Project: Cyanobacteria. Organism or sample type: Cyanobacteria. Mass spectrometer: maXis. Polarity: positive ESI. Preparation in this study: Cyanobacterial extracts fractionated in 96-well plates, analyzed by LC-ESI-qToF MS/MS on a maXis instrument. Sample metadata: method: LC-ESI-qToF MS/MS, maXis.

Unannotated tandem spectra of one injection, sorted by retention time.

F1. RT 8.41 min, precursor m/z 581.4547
142.9352 58
143.0827 64
160.1138 64
163.1449 72
217.0978 69
228.2395 73
235.1401 56
245.1817 58
256.1240 66
272.2673 63
288.9276 56
293.2261 67
294.9463 58
311.2242 61
321.2376 56
334.7240 80
337.1132 64
356.1831 56
401.1611 63
410.3010 55
445.9965 59
455.3376 56
469.4167 56
476.6669 70
479.8877 58
494.3384 59
511.3275 69
546.4553 100
560.4485 66
562.8124 88
563.4345 83
565.0952 66
578.3688 52
578.4770 98
579.3574 50

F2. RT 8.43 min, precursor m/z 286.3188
133.0866 46
139.0761 39
167.1448 38
195.0945 59
243.1386 45
244.2664 38
253.2148 44
284.2976 100

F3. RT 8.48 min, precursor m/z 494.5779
133.0843 47
142.9541 42
157.1010 42
178.1100 45
184.0526 47
184.8987 59
226.9512 47
228.0831 43
229.1965 45
230.1979 57
243.1447 56
288.9159 100
292.9602 53
304.6981 49
307.0057 44
309.2275 46
350.1614 47
357.1143 49
359.1488 46
362.9188 44
368.1546 46
384.9647 43
415.2498 44
419.2500 45
425.1468 41
441.2009 41
457.2845 46
463.7033 54
468.3735 45
471.5619 52
475.2425 47
481.3927 41
487.7758 46
491.2985 49
491.4088 42
492.7862 54

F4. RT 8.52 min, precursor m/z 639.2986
265.9596 26
313.2794 29
322.1655 27
356.1566 33
363.1920 26
420.6816 30
451.2086 34
452.2933 34
453.2213 27
465.2318 67
466.2342 42
479.2468 27
486.8708 31
492.2020 39
493.2623 53
495.2767 26
505.2162 31
509.2143 27
521.2557 36
524.2307 37
531.2606 33
538.2527 100
539.2640 68
547.2322 57
565.2477 34
566.2524 52
569.3828 30
597.3781 28
602.4134 30
615.4126 31
621.2789 37
623.2479 26
635.8915 29
636.4186 33
637.3661 35
637.3999 46

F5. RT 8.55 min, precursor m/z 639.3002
149.1253 14
226.1846 14
311.1380 14
349.1866 15
365.8749 14
407.2268 18
449.2693 14
451.2083 34
452.2232 29
453.2295 18
460.2217 15
460.7171 15
465.2315 49
466.2322 59
477.2608 38
492.2165 29
493.2214 25
493.2636 42
494.2642 21
503.2410 43
504.2541 17
509.2214 33
521.2529 31
522.2600 34
523.2341 20
537.2471 34
538.2599 100
539.2620 32
547.2305 33
565.2450 66
565.3088 15
566.2515 29
567.2499 27
617.2559 15
621.2586 24
637.3712 15

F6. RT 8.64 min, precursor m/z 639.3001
160.0836 5
374.1811 5
465.2277 9
475.2205 4
479.2442 34
480.2465 16
481.2516 7
491.2033 8
492.2271 6
492.2462 6
493.2610 41
494.2638 15
502.2356 6
503.2409 7
504.2423 4
507.2778 5
519.2376 8
520.2479 5
523.2345 21
524.2377 7
525.2457 8
537.2487 57
538.2554 23
539.2534 5
547.2358 21
548.2397 15
549.2313 4
551.2661 35
552.2729 100
553.2759 46
554.2770 7
564.2366 4
566.2393 5
579.2575 15
580.2641 9
607.2563 9

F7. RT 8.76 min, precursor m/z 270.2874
109.0980 59
133.0980 78
147.1173 70
173.1307 65
181.2071 60
183.0738 57
209.2237 71
220.0784 57
225.2139 71
229.0489 56
235.2193 90
250.1615 98
251.1824 90
266.1284 92
268.1455 100

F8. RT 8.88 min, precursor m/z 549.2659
109.1001 36
119.0803 33
149.0961 36
175.9573 33
182.1675 36
183.1196 45
209.0166 33
211.1338 33
217.2034 36
249.1333 33
273.1382 33
275.2704 33
277.2168 58
348.1645 43
406.2274 33
420.7021 35
421.2308 33
423.2430 34
434.1646 33
448.6524 37
449.2574 36
461.1968 76
474.2043 49
476.2207 87
477.2227 72
488.2238 73
503.2399 90
509.3492 40
521.2523 100
522.2503 72
529.0017 58
534.2230 34
538.3439 34
546.3797 50
547.3430 83
547.4218 58

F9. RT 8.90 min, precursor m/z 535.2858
226.9523 23
259.9217 26
263.1272 36
315.1703 22
325.1372 34
339.2907 22
342.1892 26
380.1962 22
405.2060 38
411.1154 28
419.1971 22
421.2083 26
433.2124 48
434.2014 22
435.2524 36
436.2625 31
440.3903 23
447.2158 100
448.2293 30
453.2122 24
459.2997 28
461.2467 33
470.3482 22
475.2512 44
492.2607 25
495.3343 23
505.2252 22
506.2331 32
507.2711 60
508.2753 84
517.2640 37
518.5848 24
531.2698 22
533.2534 87
533.3156 26
533.3709 41

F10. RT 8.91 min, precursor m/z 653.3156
167.0444 10
210.1921 10
253.1007 9
264.9252 12
291.2051 10
319.1470 10
426.1897 10
428.2094 9
465.2463 9
475.2088 9
479.2444 41
480.2472 13
481.2524 15
491.2090 19
492.2549 10
493.2595 42
494.2684 15
501.2316 11
505.2162 13
519.2411 11
523.2355 13
535.2395 10
537.2518 24
538.2513 20
547.2282 37
548.2352 31
551.2648 28
552.2744 100
553.2729 44
553.9240 9
554.2702 11
557.7339 10
579.2656 22
580.2625 14
583.3869 10
651.4874 26

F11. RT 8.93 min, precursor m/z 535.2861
95.0901 12
109.1021 11
198.1136 11
261.1808 12
275.1777 12
328.1837 13
362.7255 12
387.3698 11
433.1981 17
434.2023 14
434.2385 21
435.2520 99
436.2578 41
447.2181 100
448.2182 30
449.2294 11
461.2405 17
461.3063 11
463.2875 20
464.2913 15
472.2448 12
474.2320 12
477.2296 12
491.2057 13
492.2358 17
506.2319 30
507.2263 24
507.2777 96
508.2762 49
509.2791 15
515.2453 16
517.2983 12
518.2493 16
532.3206 12
532.3824 15
533.2625 23

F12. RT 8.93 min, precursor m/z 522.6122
112.0170 60
141.0899 62
148.9964 62
159.1204 68
185.9338 65
221.0389 68
235.1613 60
239.1763 57
249.1614 59
270.3133 88
275.2011 100
292.1091 53
301.2097 53
325.2483 57
357.1186 66
388.8440 59
406.8932 60
431.7087 63
441.2676 60
453.3137 57
459.8413 71
464.5092 82
482.2837 53
488.9103 62
501.3763 57
516.6738 51
519.3372 74
519.6048 53
520.3655 66
520.5911 90

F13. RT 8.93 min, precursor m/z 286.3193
116.1085 6
119.0824 7
152.8987 7
158.8770 7
169.1033 9
198.1501 11
214.2276 8
218.9225 9
220.9324 17
228.7838 7
251.8230 7
271.2041 8
274.1420 8
284.2958 100

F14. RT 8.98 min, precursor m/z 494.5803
172.8637 71
194.1226 71
201.0095 62
201.0828 70
204.0968 66
204.8481 66
216.0667 93
242.2921 84
251.1224 62
262.8851 66
285.0837 71
288.9138 68
290.1939 62
290.9843 68
291.2187 79
303.1056 100
313.2018 70
373.1893 80
380.8211 71
390.7458 86
445.3448 64
445.7103 82
450.2765 84
463.2791 62
492.4107 75
492.5443 55

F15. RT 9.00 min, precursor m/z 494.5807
159.1153 40
221.9214 50
226.9541 100
242.3042 48
259.2064 46
268.3014 47
268.7188 46
288.9257 45
296.1331 41
329.1722 46
349.7888 38
357.9200 40
381.3220 38
393.2555 37
410.2117 49
410.3608 52
433.2316 38
442.2337 38
450.2425 38
463.7844 49
480.4016 38
491.4084 35
492.5406 61

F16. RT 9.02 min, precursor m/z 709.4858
109.1062 65
137.0974 46
149.1372 61
169.1213 47
171.0940 52
184.0713 48
223.1416 46
226.9504 45
229.1692 47
233.0418 52
253.2176 52
278.1469 45
282.1843 54
292.1940 47
299.2406 44
318.2017 46
333.1996 58
375.0714 54
411.2684 45
441.8738 50
498.8703 50
506.3347 49
508.1411 44
541.7194 51
548.8157 50
571.3934 100
572.3083 62
610.2144 45
665.3907 48
667.7673 48
691.4926 56
697.4506 54
705.5097 52
706.5306 52
706.9909 52
707.3157 60

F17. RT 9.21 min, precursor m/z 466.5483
150.0918 58
191.1700 73
205.0108 65
207.2051 67
233.1820 85
242.2764 70
243.2846 85
316.7307 88
328.0580 77
403.2008 92
436.6982 100
445.3875 63
447.3721 65
448.3830 67
452.3954 60
463.7737 78

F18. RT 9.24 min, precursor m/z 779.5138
227.0543 25
287.2487 26
315.1012 24
329.1241 21
353.3006 23
368.3993 22
374.1129 44
389.2055 21
389.2369 23
395.2433 22
467.1084 21
469.2748 65
470.2792 38
541.2981 41
542.3010 30
555.3074 39
597.3668 29
598.3660 26
651.4111 33
652.4266 32
653.3882 100
654.3782 30
679.4107 28
684.4121 25
685.4019 25
692.4532 24
693.4240 75
694.4200 63
695.4274 28
733.4442 89
734.4515 54
735.4412 33
761.4798 33
776.4632 26
777.2874 31
777.4755 29

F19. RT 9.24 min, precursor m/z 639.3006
147.1198 38
161.1353 44
275.1879 38
277.1922 48
298.8590 40
323.2418 50
330.2568 42
344.4019 40
357.2055 38
421.2297 91
422.2548 66
437.3429 41
449.2724 40
450.2727 68
451.2091 56
465.2339 42
466.2305 94
477.2538 63
479.2602 37
479.3865 37
493.2319 39
503.2436 98
504.2491 61
504.3938 38
507.2555 37
535.2705 100
535.3468 38
538.2425 37
552.2625 64
553.2714 52
554.2966 43
559.3711 39
579.2654 67
621.2972 38
636.5143 55
637.4200 40

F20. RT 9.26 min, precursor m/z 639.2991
151.1076 25
220.1611 27
285.2463 29
294.8128 31
330.9586 27
407.2203 32
408.2336 38
421.2318 46
451.2069 33
465.2349 38
466.2422 37
475.2593 30
491.2039 34
492.2021 40
503.2522 100
504.2479 34
507.2703 59
508.2825 30
523.2361 33
525.6106 30
535.2583 72
536.2722 63
538.2560 30
548.3174 27
552.2705 80
553.2742 31
564.2452 46
573.8382 25
579.2683 49
580.2606 41
596.3716 27
621.2680 30
635.4500 28
636.2529 25
636.3663 31
637.4594 68

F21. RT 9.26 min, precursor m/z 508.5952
90.9843 51
126.0196 43
161.0796 46
200.9531 54
201.1309 55
204.1111 45
215.1433 50
225.2874 67
256.2620 92
256.2991 56
282.3082 100
284.2910 34
284.3416 52
297.2920 43
298.1505 51
331.2664 57
334.2252 42
380.2195 44
394.4447 55
420.4286 46
421.3922 45
444.2831 48
464.5223 45
465.3340 69
466.2697 44
469.3431 55
492.5477 62
493.4182 44
503.3392 51
504.2326 66
506.3486 46

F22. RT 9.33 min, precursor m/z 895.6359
85.0735 67
97.1017 67
145.1040 83
179.1158 75
182.0550 100
189.1256 65
217.2066 89
226.9489 67
259.0725 60
283.0114 62
288.9172 63
297.2445 73
299.1932 65
307.1876 79
336.9382 65
338.1960 67
377.2958 75
385.2364 63
399.1710 63
416.1920 75
422.9468 75
470.2757 65
499.3029 79
509.2781 67
569.8320 75
576.9135 71
620.4945 65
646.3741 62
668.1806 89
673.2833 68
702.6443 78
730.4197 63
855.8362 62
891.6279 95
892.4631 75
893.6050 62

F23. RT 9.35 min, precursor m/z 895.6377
158.9626 43
226.9523 100
229.1638 45
263.1342 49
266.9672 40
288.9229 68
292.0996 40
332.2639 44
366.9115 44
385.2364 44
415.1127 52
423.3562 53
445.3248 41
478.1286 45
480.2372 40
494.5559 44
500.2729 55
509.2737 40
544.6292 46
549.4562 56
551.2911 52
558.1674 51
574.2731 45
593.2420 48
595.3039 44
611.2686 44
627.3652 52
711.8007 49
764.8638 49
767.3537 54
824.5483 41
830.2728 43
831.5693 45
848.4987 43
891.6568 52
893.6408 52

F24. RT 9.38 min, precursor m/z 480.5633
138.0548 75
175.1479 69
186.0726 67
189.0106 77
190.8647 73
240.2645 67
254.2821 100
270.3073 63
277.1063 73
288.9207 70
291.8818 72
296.2982 77
297.1243 100
342.6795 64
365.1256 69
369.2481 89
379.3047 67
394.2398 72
395.2837 66
412.0730 73
413.0998 73
414.2939 66
420.1599 88
436.4780 63
438.9346 66
439.7606 70
443.2943 69
444.0908 63
446.3079 72
464.5113 63
478.2990 80
478.6900 64
478.7814 64

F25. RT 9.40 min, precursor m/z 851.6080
107.0849 53
135.1241 51
151.0736 61
160.1643 81
168.1345 50
190.9967 47
221.1192 52
226.9521 100
243.9401 50
246.0709 49
279.2373 60
297.2410 45
343.1365 42
365.2359 48
398.3482 51
422.8812 46
429.4258 46
456.6640 53
491.0743 52
498.9026 59
507.4023 51
509.2465 43
608.2165 43
629.4498 45
644.4830 59
685.3411 46
688.3734 49
722.7750 55
743.4234 45
752.5404 47
765.2819 54
809.0145 49
829.6016 59
848.0114 46
848.5069 48
849.4841 90

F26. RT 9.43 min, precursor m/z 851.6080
158.9610 64
203.0547 51
226.9514 100
268.9637 42
286.3149 44
293.2089 37
304.2571 38
306.8976 45
355.2108 36
382.1467 36
395.1605 41
396.1858 43
403.7640 57
406.3195 51
414.0746 42
424.9006 45
430.9194 50
433.1574 36
444.2369 39
455.3289 36
456.8505 37
514.8887 38
547.1577 42
563.9080 36
575.2932 39
687.3827 64
690.8810 55
701.4409 38
774.7740 38
785.4633 38
789.6633 45
791.8851 41
808.0077 53
847.5760 54
848.5363 57
849.5265 67

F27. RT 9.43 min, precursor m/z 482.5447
122.0962 7
227.2572 7
231.1985 8
254.2855 12
257.3037 8
258.2735 6
268.2070 8
268.2820 9
278.1837 6
284.7915 8
337.1020 8
357.1564 8
371.1630 7
372.1559 7
375.1335 10
376.7580 9
385.2459 7
434.0898 7
441.2841 6
451.7432 8
452.4118 8
464.4987 5
465.5179 9
466.5276 8
468.2443 7
478.3061 8
479.1640 7
479.2744 5
479.5284 6
479.7348 7
480.5492 100

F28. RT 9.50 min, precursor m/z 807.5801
84.0813 22
158.9680 22
171.0629 22
173.1307 20
193.0815 20
277.2516 21
297.2371 20
313.2512 28
336.8755 23
362.9343 19
371.1008 21
375.8700 21
430.9029 23
466.7855 20
470.2662 20
496.3047 21
518.3899 25
522.5818 21
554.4908 20
558.3685 22
591.3131 22
617.7994 25
636.4084 19
668.4160 22
677.3419 19
681.4711 20
719.2842 21
740.7657 25
758.4635 20
772.5210 25
782.4208 21
788.5116 37
791.5155 20
803.4802 25
804.5691 21
805.5022 100

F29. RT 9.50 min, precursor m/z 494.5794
101.0174 52
135.0776 45
153.1598 39
158.9899 47
185.1314 40
210.2180 44
220.9413 52
226.9529 97
240.2702 61
242.2904 44
254.2894 42
270.3232 66
271.3189 100
288.9229 52
347.2329 46
347.6892 49
392.1634 47
430.3371 65
465.8185 43
490.5444 44
492.5545 79

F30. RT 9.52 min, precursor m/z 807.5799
154.1293 31
159.0879 31
162.9060 32
199.1460 31
204.0657 34
226.9561 46
272.9935 31
332.1873 31
333.2084 31
363.2453 40
382.0730 31
459.2402 31
467.5299 31
494.5689 38
497.3159 40
519.3150 39
521.3105 31
522.5939 34
523.1771 32
523.5917 32
597.4415 37
640.7893 33
670.4143 36
723.3897 34
739.5019 36
741.3242 34
746.7691 31
760.4030 41
789.4716 32
790.4660 32
802.3592 35
803.4908 54
804.4785 54
804.6157 51
805.5016 97
805.5984 100
